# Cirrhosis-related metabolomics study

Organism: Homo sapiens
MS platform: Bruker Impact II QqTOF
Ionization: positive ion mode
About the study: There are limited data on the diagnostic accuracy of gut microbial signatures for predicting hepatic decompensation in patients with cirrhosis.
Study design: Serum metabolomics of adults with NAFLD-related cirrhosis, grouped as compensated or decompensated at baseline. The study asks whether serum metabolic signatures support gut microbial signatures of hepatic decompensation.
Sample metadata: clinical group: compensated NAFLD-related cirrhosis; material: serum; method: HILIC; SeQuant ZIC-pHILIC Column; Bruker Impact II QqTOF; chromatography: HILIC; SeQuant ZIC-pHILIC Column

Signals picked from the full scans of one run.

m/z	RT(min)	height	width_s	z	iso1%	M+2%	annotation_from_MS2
492.324	1.22	3.8e4	12	1	31	6
475.297	1.22	1.3e4	11	1	28	-
440.267	1.22	5.1e3	10	-	-	-	C20H42NO7S+
385.942	1.22	3.8e3	9	-	-	-
387.940	1.22	3.7e3	10	-	-	-
468.227	1.27	4.3e3	13	-	-	-
470.242	1.32	2.0e4	20	1	21	-
344.226	1.32	3.1e3	12	-	-	-
453.215	1.34	7.1e3	13	1	28	-
330.211	1.34	2.8e3	13	-	-	-
472.257	1.39	1.4e4	14	1	27	10
455.231	1.43	1.6e4	12	1	24	10
486.237	1.49	6.0e3	10	1	23	-
488.253	1.55	3.0e3	17	1	29	-
838.195	1.67	5.0e3	12	1	46	27
223.073	1.71	3.6e4	15	1	10	5
206.047	1.71	2.7e4	18	1	10	7
428.116	1.71	1.5e4	15	1	20	14
633.157	1.71	7.2e3	15	1	31	23
411.089	1.71	3.8e3	12	1	22	-
484.223	1.72	2.7e3	12	-	-	-
680.482	1.80	9.3e4	10	1	49	19
663.454	1.80	3.2e4	10	1	44	12
209.057	1.85	6.4e3	15	-	-	-
577.483	1.85	3.3e3	15	-	-	-
606.423	1.85	2.7e3	15	-	-	-
393.287	1.90	3.5e4	18	1	26	-
548.379	1.90	2.3e4	18	1	40	-
580.416	1.90	2.1e4	18	2	73	-
609.438	1.90	2.1e4	15	2	64	-
551.395	1.90	1.9e4	18	2	54	-
558.403	1.90	1.8e4	18	2	67	-
529.382	1.90	1.8e4	18	2	53	-
587.424	1.90	1.7e4	15	2	68	-
536.390	1.90	1.7e4	15	2	53	-
616.444	1.90	1.5e4	18	2	62	-
565.411	1.90	1.5e4	15	2	57	-
638.458	1.90	1.5e4	15	2	70	-
507.369	1.90	1.2e4	15	2	60	-
514.376	1.90	1.2e4	15	2	51	-
485.355	1.90	1.1e4	15	2	48	-
689.491	1.90	1.0e4	18	2	83	-
667.479	1.90	1.0e4	15	2	65	-
543.398	1.90	1.0e4	15	2	51	-
478.348	1.90	9.3e3	15	2	45	-
192.030	1.90	9.3e3	18	-	-	-
376.260	1.90	9.3e3	18	-	-	-
594.429	1.90	8.7e3	18	2	76	-
317.270	1.90	8.5e3	18	-	-	-
572.420	1.90	7.6e3	15	2	52	-
614.536	1.90	7.2e3	15	-	-	-
645.465	1.90	7.2e3	18	2	71	-
281.247	1.90	7.2e3	21	-	-	-
463.342	1.90	6.7e3	15	-	-	-
623.449	1.90	6.2e3	15	2	66	-
492.363	1.90	6.1e3	15	2	68	-
456.336	1.90	5.8e3	15	2	53	-
113.059	1.90	5.7e3	27	-	-	-
612.521	1.90	5.6e3	15	-	-	-
597.509	1.90	4.7e3	15	-	-	-
595.494	1.90	4.5e3	15	-	-	-
304.176	1.90	4.2e3	12	-	-	-
719.012	1.90	4.0e3	33	-	-	-
299.259	1.90	3.9e3	18	-	-	-
434.322	1.90	3.2e3	12	-	-	-
279.232	1.90	3.2e3	36	-	-	-
652.470	1.90	2.8e3	12	-	-	-
602.429	1.94	2.5e4	18	2	66	-
631.451	1.94	2.3e4	18	2	65	-
520.348	1.94	2.2e4	21	1	31	-
675.477	1.94	2.2e4	18	2	69	-
646.456	1.94	2.2e4	15	2	55	-
624.443	1.94	2.2e4	18	2	66	-
653.464	1.94	2.1e4	18	2	75	-
573.408	1.94	2.1e4	18	2	55	-
704.500	1.94	2.0e4	24	2	60	-
660.471	1.94	1.9e4	18	2	68	-
617.436	1.94	1.9e4	18	2	55	-
690.484	1.94	1.8e4	21	2	56	-
595.422	1.94	1.6e4	12	2	75	-
668.471	1.94	1.6e4	18	2	70	-
697.491	1.94	1.6e4	18	2	74	-
661.463	1.94	1.4e4	24	2	54	-
639.450	1.94	1.4e4	18	2	69	-
544.387	1.94	1.4e4	24	2	49	-
726.511	1.94	1.4e4	15	2	88	-
682.986	1.94	1.3e4	18	2	95	-
500.362	1.94	1.2e4	18	2	50	-
733.518	1.94	1.2e4	21	2	78	-
610.432	1.94	1.1e4	18	2	50	-
755.532	1.94	1.1e4	18	2	79	-
338.343	1.94	1.1e4	21	1	23	-
711.504	1.94	1.1e4	18	2	83	-
770.538	1.94	1.1e4	18	2	77	-
522.374	1.94	1.1e4	18	2	62	-
777.543	1.94	1.1e4	18	2	68	-
566.402	1.94	1.1e4	18	2	58	-
762.540	1.94	9.5e3	21	2	51	-
581.412	1.94	9.1e3	15	2	39	-
515.366	1.94	8.2e3	15	2	50	-
850.596	1.94	7.5e3	24	2	58	-
537.382	1.94	7.2e3	15	-	-	-
493.354	1.94	6.8e3	21	2	59	-
784.550	1.94	6.0e3	27	2	88	-
740.524	1.94	6.0e3	24	2	84	-
894.623	1.94	5.8e3	24	-	-	-
534.366	1.94	5.7e3	27	-	-	-
596.419	1.94	5.6e3	21	2	53	-
471.340	1.94	5.2e3	21	2	53	-
908.639	1.94	5.2e3	21	-	-	-
807.065	1.94	5.1e3	15	-	-	-
696.496	1.94	4.8e3	15	2	68	-
449.327	1.94	4.5e3	18	-	-	-
952.672	1.94	4.4e3	15	-	-	-
938.656	1.94	4.4e3	12	-	-	-
864.614	1.94	4.2e3	21	-	-	-
531.357	1.94	3.9e3	36	-	-	-
791.556	1.94	3.9e3	33	-	-	-
769.540	1.94	3.5e3	39	-	-	-
996.697	1.94	3.2e3	15	-	-	-
813.568	1.94	3.0e3	42	-	-	-
469.388	1.94	2.6e3	39	-	-	-
719.503	1.99	1.7e4	21	2	62	-
748.524	1.99	1.6e4	21	2	69	-
588.416	1.99	1.5e4	18	2	47	-
734.513	1.99	1.4e4	21	2	52	-
741.517	1.99	1.3e4	21	2	68	-
712.498	1.99	1.2e4	18	2	71	-
763.531	1.99	1.2e4	24	2	59	-
792.552	1.99	1.1e4	21	2	65	-
492.317	1.99	1.0e4	24	-	-	-
821.569	1.99	8.4e3	30	2	60	-
799.556	1.99	7.7e3	18	2	82	-
807.556	1.99	7.1e3	21	2	59	-
486.349	1.99	6.9e3	21	-	-	-
814.562	1.99	6.7e3	21	2	71	-
506.333	1.99	5.8e3	24	-	-	-
654.958	1.99	5.4e3	15	2	50	-
829.571	1.99	5.0e3	21	2	73	-
843.581	1.99	5.0e3	18	2	90	-
828.576	1.99	4.8e3	24	2	79	-
508.362	1.99	4.5e3	21	2	58	-
578.406	1.99	4.3e3	18	3	68	-
924.636	1.99	4.0e3	24	-	-	-
583.411	1.99	4.0e3	15	-	-	-
603.924	1.99	3.9e3	24	-	-	-
626.440	1.99	3.9e3	18	-	-	-
837.074	1.99	3.8e3	21	-	-	-
587.749	1.99	3.7e3	18	3	86	-
835.583	1.99	3.5e3	33	2	70	-
563.729	1.99	3.4e3	18	3	96	-
549.056	1.99	3.4e3	12	-	-	-
479.340	1.99	3.4e3	21	-	-	-
464.333	1.99	3.3e3	15	2	65	-
553.726	1.99	3.2e3	12	3	93	-
872.604	1.99	3.2e3	12	-	-	-
534.713	1.99	3.1e3	12	-	-	-
539.051	1.99	3.0e3	12	3	82	-
552.888	1.99	2.9e3	12	-	-	-
573.072	1.99	2.9e3	15	-	-	-
621.772	1.99	2.9e3	12	3	104	-
982.686	1.99	2.8e3	15	-	-	-
607.096	1.99	2.7e3	15	3	123	-
857.596	1.99	2.6e3	15	-	-	-
530.381	2.04	8.4e3	18	2	34	-
706.491	2.04	8.2e3	21	1	38	-
472.344	2.04	7.3e3	18	-	-	-	C22H50NO9+
750.518	2.04	6.1e3	24	1	44	-
794.546	2.04	5.2e3	24	1	50	-
705.990	2.04	5.1e3	18	-	-	-
501.351	2.04	5.0e3	21	-	-	-
478.302	2.04	5.0e3	24	-	-	-
597.754	2.04	4.7e3	15	3	73	-
523.365	2.04	4.5e3	21	2	48	-
545.380	2.04	4.5e3	21	-	-	-
865.597	2.04	4.3e3	21	2	78	-
589.410	2.04	4.3e3	21	-	-	-
631.776	2.04	4.3e3	18	3	85	-
568.401	2.04	4.2e3	21	3	70	-
612.429	2.04	4.0e3	18	3	94	-
636.447	2.04	4.0e3	21	3	74	-
852.584	2.04	3.9e3	18	-	-	-
617.101	2.04	3.8e3	18	-	-	-
384.296	2.04	3.8e3	12	-	-	-
573.734	2.04	3.8e3	18	-	-	-
858.589	2.04	3.7e3	15	2	81	-
750.017	2.04	3.7e3	21	-	-	-
646.786	2.04	3.6e3	21	3	82	-
593.082	2.04	3.6e3	21	3	118	-
699.489	2.04	3.4e3	15	3	93	-
602.759	2.04	3.3e3	21	3	90	-
661.127	2.04	3.2e3	15	-	-	-
665.800	2.04	3.2e3	18	3	92	-
909.624	2.04	3.1e3	24	1	87	-
619.442	2.04	3.1e3	12	-	-	-
592.418	2.04	3.0e3	24	-	-	-
651.123	2.04	3.0e3	15	3	101	-
887.609	2.04	2.8e3	15	2	90	-
873.599	2.04	2.8e3	18	-	-	-
618.931	2.04	2.6e3	12	-	-	-
896.613	2.04	2.6e3	12	-	-	-
574.902	2.04	2.6e3	15	-	-	-
604.424	2.09	1.1e4	18	1	29	-
560.397	2.09	8.6e3	21	1	29	-
648.452	2.09	8.2e3	21	1	44	-
516.371	2.09	7.8e3	18	-	-	-
692.479	2.09	6.9e3	21	1	49	35
581.240	2.09	6.7e3	27	1	53	-
736.507	2.09	6.0e3	24	1	45	44
464.287	2.09	5.3e3	21	-	-	-
428.320	2.09	5.0e3	15	-	-	-
370.281	2.09	5.0e3	18	-	-	-	C17H40NO7+
735.501	2.09	4.0e3	30	-	-	-
780.537	2.09	4.0e3	30	-	-	-
627.103	2.09	3.9e3	18	3	100	-
670.468	2.09	3.8e3	24	-	-	-
633.442	2.09	3.8e3	21	-	-	-
494.344	2.09	3.2e3	24	-	-	-
743.517	2.09	3.1e3	24	-	-	-
690.812	2.09	3.1e3	21	-	-	-
838.574	2.09	3.0e3	21	-	-	-
695.149	2.09	3.0e3	21	3	117	-
656.788	2.09	2.9e3	18	-	-	-
450.270	2.09	2.9e3	12	-	-	-
685.147	2.09	2.9e3	21	3	113	-
719.166	2.09	2.8e3	21	-	-	-
457.324	2.09	2.6e3	24	-	-	-
824.560	2.09	2.6e3	24	-	-	-
458.332	2.14	1.1e4	18	1	24	-
546.383	2.14	1.1e4	18	-	-	-
502.357	2.14	1.1e4	18	-	-	-	C23H52NO10+
590.411	2.14	9.4e3	18	1	37	-	C27H60NO12+
414.306	2.14	8.6e3	18	-	-	-
634.438	2.14	7.4e3	21	1	40	-
678.465	2.14	6.7e3	18	1	39	-
309.228	2.14	5.3e3	15	-	-	-
547.349	2.14	5.3e3	24	-	-	-
564.378	2.14	5.0e3	15	-	-	-
675.804	2.14	3.6e3	18	3	103	-
714.496	2.14	3.5e3	24	3	80	-
538.373	2.14	3.2e3	21	-	-	-
671.134	2.14	3.1e3	24	3	117	-
710.494	2.14	2.9e3	51	-	-	-
529.338	2.14	2.8e3	15	-	-	-
705.155	2.14	2.8e3	24	-	-	-
753.523	2.14	2.7e3	30	-	-	-
661.792	2.14	2.7e3	15	-	-	-
782.539	2.14	2.6e3	18	-	-	-
444.317	2.19	1.5e4	15	1	21	-
400.291	2.19	1.4e4	18	1	24	-
251.185	2.19	1.2e4	18	-	-	-
585.270	2.19	1.2e4	36	1	41	-
488.343	2.19	1.2e4	18	1	25	-
532.368	2.19	9.3e3	18	1	29	-	C24H54NO11+
303.218	2.19	8.2e3	15	-	-	-
576.396	2.19	7.3e3	21	-	-	-
462.306	2.19	5.9e3	21	-	-	-	C23H44NO8+
620.423	2.19	5.6e3	18	1	39	-
271.191	2.19	5.3e3	12	-	-	-	C15H27O4+
339.239	2.19	4.7e3	15	-	-	-
722.497	2.19	4.5e3	30	-	-	-
285.206	2.19	3.9e3	15	-	-	-
768.533	2.19	3.1e3	42	-	-	-
519.316	2.19	2.9e3	18	-	-	-
245.137	2.19	2.9e3	37	-	-	-
816.562	2.19	2.8e3	24	-	-	-
715.499	2.19	2.8e3	37	-	-	-
719.832	2.19	2.7e3	24	3	90	-
752.512	2.19	2.7e3	27	-	-	-
802.555	2.19	2.6e3	30	-	-	-
228.195	2.24	1.1e4	24	-	-	-
289.202	2.24	1.0e4	18	-	-	-
356.265	2.24	9.3e3	15	-	-	-
295.213	2.24	7.6e3	12	-	-	-
518.353	2.24	6.2e3	18	-	-	-
562.379	2.24	4.5e3	18	-	-	-
773.539	2.24	3.4e3	27	-	-	-
724.503	2.24	3.0e3	33	3	80	-
766.530	2.24	2.9e3	43	-	-	-
730.511	2.24	2.7e3	58	-	-	-
275.186	2.29	3.2e5	18	1	15	2	C14H27O5+
257.175	2.29	1.3e5	18	1	16	2
292.213	2.29	2.0e4	18	1	20	-
386.276	2.29	1.6e4	18	1	22	-	C17H40NO8+
281.197	2.29	1.5e4	15	-	-	-
342.250	2.29	1.4e4	15	1	19	-	C15H36NO7+
430.301	2.29	1.3e4	18	1	27	-
474.326	2.29	9.9e3	15	1	26	-
325.223	2.29	7.9e3	15	-	-	-
632.428	2.29	4.8e3	15	-	-	-
434.275	2.29	4.0e3	21	-	-	-
508.314	2.29	3.2e3	12	-	-	-
214.178	2.29	2.9e3	21	-	-	-
701.487	2.29	2.8e3	24	-	-	-
740.511	2.29	2.7e3	18	-	-	-
255.159	2.29	2.6e3	15	-	-	-
261.170	2.35	2.9e4	15	1	15	-
171.099	2.35	1.7e4	18	-	-	-	C9H15O3+
243.158	2.35	1.5e4	15	-	-	-
237.169	2.35	1.1e4	18	-	-	-
189.110	2.35	9.3e3	21	-	-	-
125.095	2.35	8.4e3	18	-	-	-
530.356	2.35	5.5e3	18	-	-	-	C24H52NO11+
486.329	2.35	4.7e3	18	-	-	-
278.197	2.35	4.0e3	12	-	-	-
442.302	2.35	3.9e3	21	-	-	-
398.276	2.35	3.4e3	18	-	-	-
686.478	2.35	3.4e3	37	-	-	-
298.224	2.35	3.3e3	12	-	-	-	C13H32NO6+
221.151	2.35	3.1e3	15	-	-	-
244.159	2.35	3.0e3	12	-	-	-
504.338	2.35	2.9e3	18	-	-	-
247.154	2.40	1.8e5	15	1	14	-	C12H23O5+
229.142	2.40	1.6e5	15	1	14	-	C12H21O4+
264.181	2.40	1.5e4	15	-	-	-
328.234	2.40	1.1e4	15	-	-	-	C14H34NO7+
372.260	2.40	1.1e4	18	-	-	-	C16H38NO8+
416.286	2.40	7.8e3	18	-	-	-	C18H42NO9+
311.208	2.40	7.0e3	15	-	-	-	C14H31O7+
460.311	2.40	5.3e3	21	-	-	-
574.381	2.40	5.1e3	12	-	-	-
618.411	2.40	4.3e3	12	-	-	-
227.127	2.40	4.3e3	27	-	-	-
662.437	2.40	3.6e3	12	-	-	-
173.115	2.40	3.4e3	15	-	-	-
340.235	2.40	3.0e3	24	-	-	-
406.245	2.40	2.6e3	15	-	-	-
223.153	2.45	2.0e4	15	-	-	-	C10H23O5+
267.180	2.45	2.0e4	15	1	19	-
193.141	2.45	9.0e3	12	-	-	-
472.312	2.45	5.7e3	15	-	-	-	C21H46NO10+
516.338	2.45	5.6e3	12	-	-	-	C23H50NO11+
560.367	2.45	4.9e3	15	-	-	-
329.235	2.45	4.6e3	24	-	-	-
197.115	2.45	3.3e3	15	-	-	-
648.423	2.45	3.2e3	12	-	-	-
384.261	2.45	3.1e3	24	-	-	-
759.530	2.45	2.9e3	58	-	-	-
215.126	2.50	2.9e4	15	1	13	-	C11H19O4+
445.287	2.50	7.4e3	18	2	37	-
423.276	2.50	5.8e3	21	2	54	-
401.262	2.50	4.7e3	24	-	-	-
402.268	2.50	4.4e3	15	-	-	-
604.393	2.50	4.4e3	12	-	-	-
784.490	2.50	3.8e3	18	-	-	-
379.250	2.50	3.8e3	15	-	-	-
595.349	2.50	3.2e3	24	-	-	-
593.334	2.50	2.9e3	21	-	-	-
446.294	2.50	2.8e3	18	-	-	-
233.137	2.55	4.9e4	12	1	12	-	C11H21O5+
564.359	2.55	1.8e4	18	1	31	-	C24H50O13 [M+NH4]+
461.275	2.55	1.5e4	15	1	25	-
608.385	2.55	1.2e4	18	1	33	-
652.413	2.55	9.4e3	18	1	33	-
696.438	2.55	8.1e3	18	1	34	-
230.083	2.55	7.9e3	24	-	-	-
443.264	2.55	7.6e3	15	-	-	-
740.465	2.55	6.0e3	18	1	41	-
458.296	2.55	5.9e3	15	-	-	-
314.218	2.55	5.7e3	15	-	-	-
250.164	2.55	5.5e3	12	-	-	-
414.270	2.55	5.0e3	15	-	-	-
467.302	2.55	5.0e3	21	2	46	-
489.314	2.55	4.6e3	24	2	49	-
502.322	2.55	4.4e3	15	-	-	-
315.219	2.55	4.4e3	12	-	-	-
358.244	2.55	4.4e3	15	-	-	-
370.244	2.55	3.6e3	12	-	-	-
297.192	2.55	3.5e3	15	-	-	-
546.350	2.55	3.3e3	15	-	-	-
129.053	2.55	3.1e3	15	-	-	-
511.328	2.55	3.0e3	21	-	-	-
517.331	2.55	2.9e3	18	-	-	-
336.064	2.55	2.7e3	12	-	-	-
476.306	2.60	6.8e4	18	1	24	7
520.333	2.60	3.5e4	18	1	24	-	C22H46O12 [M+NH4]+
253.164	2.60	1.3e4	12	-	-	-
904.590	2.60	5.4e3	84	1	52	-
400.255	2.60	4.3e3	15	-	-	-
270.191	2.60	2.8e3	12	-	-	-
488.308	2.60	2.7e3	15	-	-	-
388.255	2.65	1.9e5	15	1	18	3	C16H34O9 [M+NH4]+
432.281	2.65	1.1e5	18	1	19	5
209.137	2.65	1.4e4	15	1	15	-
371.229	2.65	9.5e3	15	1	20	-
179.125	2.65	6.5e3	15	-	-	-
433.244	2.65	4.9e3	19	-	-	-
471.177	2.65	4.0e3	87	-	-	-
356.230	2.65	3.7e3	12	-	-	-	C15H34NO8+
429.249	2.65	2.9e3	15	-	-	-
319.212	2.65	2.7e3	12	-	-	-	C16H31O6+
344.229	2.70	1.6e5	15	1	14	3	C14H30O8 [M+NH4]+
327.202	2.70	2.6e4	15	1	19	-	C14H30O8 [M+H]+
219.122	2.70	1.8e4	12	-	-	-	C10H19O5+
201.110	2.70	1.7e4	22	1	14	-	C10H17O4+
442.162	2.70	3.7e3	22	-	-	-
362.118	2.75	4.9e4	31	1	21	8	C17H19N3O4S [M+H]+
300.202	2.75	4.7e4	15	1	24	4	C12H26O7 [M+NH4]+
283.176	2.75	3.5e4	15	1	16	-
226.179	2.75	9.4e3	15	-	-	-
